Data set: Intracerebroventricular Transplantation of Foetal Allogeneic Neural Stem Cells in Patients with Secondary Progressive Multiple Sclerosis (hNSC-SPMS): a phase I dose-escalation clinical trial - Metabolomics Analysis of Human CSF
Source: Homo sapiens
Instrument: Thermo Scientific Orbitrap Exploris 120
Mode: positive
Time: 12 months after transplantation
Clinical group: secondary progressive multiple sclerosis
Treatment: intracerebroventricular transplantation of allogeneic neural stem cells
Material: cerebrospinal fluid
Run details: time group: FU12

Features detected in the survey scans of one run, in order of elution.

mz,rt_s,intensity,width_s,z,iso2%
184.170,131,1.3e5,1,-,-
292.227,131,1.1e5,2,-,-
264.588,131,1.0e5,1,2,-
627.866,131,6.9e4,1,-,-
295.190,132,7.3e5,1,-,-
211.169,132,2.0e5,1,-,-
233.151,132,1.7e5,1,-,-
406.338,132,1.3e5,5,-,-
299.062,132,9.5e4,2,-,-
69.045,132,7.0e4,2,-,-
627.359,132,5.2e4,1,-,-
277.177,132,2.2e5,1,-,-
255.195,132,1.4e5,1,-,-
332.220,132,7.8e4,4,-,-
369.264,132,6.1e4,4,-,-
90.008,132,1.0e5,3,-,-
709.149,132,6.0e4,1,-,-
313.198,132,5.5e4,1,-,-
116.053,133,8.2e5,1,-,-
373.081,133,7.9e5,1,-,-
185.136,133,6.8e5,1,-,-
167.125,133,3.7e5,1,-,-
171.138,133,3.5e5,1,-,-
784.078,133,2.0e5,12,-,-
789.620,133,1.1e5,8,-,-
358.066,133,1.0e5,2,-,-
704.194,133,9.4e4,4,-,-
330.337,133,7.7e4,2,-,-
305.209,133,7.6e4,1,-,-
786.538,133,7.2e4,7,-,-
263.162,133,5.2e4,1,-,-
413.287,133,2.1e5,1,-,-
298.347,133,2.0e5,2,-,-
117.053,133,5.8e4,2,-,-
373.295,133,5.3e4,1,-,-
103.955,133,5.0e5,4,-,-
796.583,133,2.1e5,12,-,-
201.185,133,9.5e4,1,-,-
799.544,133,7.0e4,8,1,-
183.988,133,6.7e4,2,-,-
251.164,133,5.0e4,1,-,-
188.092,133,7.3e5,1,-,-
406.748,133,6.5e5,5,2,-
114.074,133,5.8e5,1,-,-
167.055,133,2.5e5,1,-,-
781.054,133,2.2e5,4,-,-
149.045,133,2.0e5,1,-,-
770.062,133,1.8e5,8,-,-
793.559,133,1.3e5,4,-,-
807.069,133,1.1e5,4,-,-
190.071,133,9.6e4,2,-,-
785.529,133,7.0e4,7,-,-
269.172,134,3.3e5,1,-,-
179.107,134,2.1e5,1,-,-
771.070,134,2.0e5,12,2,-
137.133,134,1.4e5,2,-,-
196.169,134,5.2e4,1,-,-
305.172,134,1.7e5,1,-,-
820.583,134,8.5e4,9,-,-
269.138,134,7.6e4,3,-,-
433.265,134,6.1e4,4,-,-
323.147,134,5.5e5,2,1,-
90.008,134,6.9e4,2,-,-
318.191,134,6.7e4,2,-,-
256.227,134,3.6e5,2,1,-
278.209,134,1.7e5,1,-,-
369.261,134,1.3e5,2,-,-
329.269,134,1.3e5,2,-,-
785.085,134,9.8e4,4,-,-
301.165,134,8.0e4,1,-,-
212.201,135,4.2e5,1,-,-
353.230,135,7.5e4,3,-,-
790.249,135,6.0e4,4,1,-
373.256,135,5.7e4,1,-,-
113.071,135,4.4e5,1,-,-
124.087,135,3.4e5,2,-,-
83.060,135,3.1e5,1,-,-
130.533,135,2.3e5,4,-,-
99.014,135,1.5e5,2,-,-
268.227,135,1.4e5,1,-,-
318.240,135,1.2e5,1,-,-
278.248,135,2.6e5,1,-,-
281.138,135,1.7e5,1,-,-
505.087,135,1.3e5,3,1,-
123.079,135,7.1e4,2,-,-
269.175,136,3.6e5,1,-,-
235.133,136,1.7e5,1,-,-
257.115,136,1.3e5,1,-,-
352.321,136,6.1e4,3,-,-
298.082,136,9.1e5,1,-,-
234.162,136,8.4e5,1,1,-
299.062,136,6.0e5,1,-,-
288.253,136,3.0e5,1,-,-
281.051,136,2.9e5,1,-,-
322.078,136,2.0e5,1,-,-
180.990,136,1.5e5,1,-,-
264.090,136,1.3e5,1,-,-
788.559,136,9.1e4,2,-,-
835.667,136,8.3e4,3,-,-
138.995,136,7.2e4,1,-,-
563.791,136,6.3e4,1,-,-
800.047,136,6.1e4,3,-,-
787.038,136,5.3e4,5,2,-
141.959,136,8.5e5,1,-,-
159.969,136,2.4e5,1,-,-
307.248,136,1.8e5,1,-,-
338.074,136,1.7e5,1,-,-
198.185,136,1.6e5,1,-,-
332.120,136,1.4e5,1,-,-
140.082,136,1.4e5,2,-,-
339.072,136,1.3e5,1,-,-
248.059,136,1.1e5,1,-,-
128.118,136,1.1e5,2,-,-
300.061,136,1.0e5,1,-,-
324.275,136,8.5e4,2,-,-
417.282,136,6.1e4,1,-,-
764.557,136,6.0e4,5,-,-
125.071,136,5.1e4,2,-,-
367.246,136,2.9e5,2,1,-
227.201,136,2.0e5,2,-,-
179.154,136,1.9e5,2,-,-
327.253,136,1.3e5,3,1,-
252.120,136,8.1e4,1,-,-
345.264,136,5.5e4,2,-,-
912.198,136,5.5e4,5,1,-
786.031,136,5.4e4,6,-,-
249.183,137,3.7e5,1,-,-
285.204,137,3.0e5,1,-,-
180.081,137,1.5e5,1,-,-
433.047,137,1.1e5,1,-,-
307.188,137,9.0e4,1,-,-
90.008,137,7.9e4,6,-,-
205.159,137,7.9e4,1,-,-
415.037,137,6.6e4,3,-,-
402.358,137,5.5e4,3,-,-
124.087,137,3.4e5,1,-,-
85.076,137,3.2e5,5,-,-
87.092,137,1.0e5,6,-,-
110.071,137,9.2e4,4,-,-
111.092,137,6.2e4,2,-,-
101.071,137,5.6e4,2,-,-
210.185,137,5.8e4,1,-,-
264.035,137,3.9e5,1,-,-
391.091,137,3.8e5,1,-,-
294.243,137,2.6e5,1,1,-
327.214,137,2.3e5,2,1,-
195.102,137,2.1e5,1,-,-
316.225,137,1.9e5,2,-,-
111.522,137,7.5e4,5,-,-
563.090,138,7.9e5,1,1,25
186.185,138,6.5e5,1,-,-
558.135,138,4.1e5,1,-,-
199.169,138,2.5e5,1,-,-
523.098,138,1.9e5,1,1,-
560.131,138,1.7e5,2,-,-
350.305,138,1.3e5,1,-,-
797.590,138,1.1e5,12,-,-
111.117,138,1.0e5,1,-,-
324.326,138,9.4e4,3,-,-
821.589,138,5.9e4,7,-,-
407.346,138,5.7e4,7,-,-
182.009,138,3.8e5,1,-,-
299.062,138,2.2e5,1,-,-
281.051,138,8.3e4,1,-,-
491.085,138,6.9e4,1,-,-
225.043,138,1.6e5,1,-,-
794.061,138,1.5e5,8,-,-
810.093,138,6.4e4,4,-,-
260.018,138,6.0e4,1,-,-
315.093,138,2.8e5,1,-,-
355.070,138,2.3e5,2,1,17
509.074,138,9.7e4,1,-,-
112.528,138,5.3e4,6,-,-
509.847,138,5.1e4,2,2,-
291.196,139,9.1e5,1,-,-
276.159,139,6.0e5,1,-,-
473.040,139,1.6e5,1,-,-
451.058,139,1.4e5,1,-,-
103.956,139,5.7e5,2,-,-
485.113,139,2.6e5,1,1,-
932.205,139,1.4e5,5,-,-
649.145,139,7.7e4,2,1,40
480.157,139,5.5e4,1,-,-
113.071,140,5.2e5,1,-,-
124.087,140,4.3e5,1,-,-
644.190,140,3.2e5,2,1,31
357.049,140,3.0e5,2,-,-
595.138,140,1.5e5,2,1,33
186.185,140,9.8e4,1,-,-
368.316,140,8.7e4,2,-,-
628.195,140,8.3e5,2,1,30
633.151,140,6.5e5,2,1,32
926.249,140,1.4e5,4,1,72
809.085,140,9.8e4,8,-,-
333.335,140,9.0e4,2,-,-
487.834,140,6.8e4,2,-,-
429.089,140,8.4e5,1,1,-
693.117,140,5.9e5,3,1,39
332.331,140,2.3e5,4,-,-
407.183,140,1.8e5,1,-,-
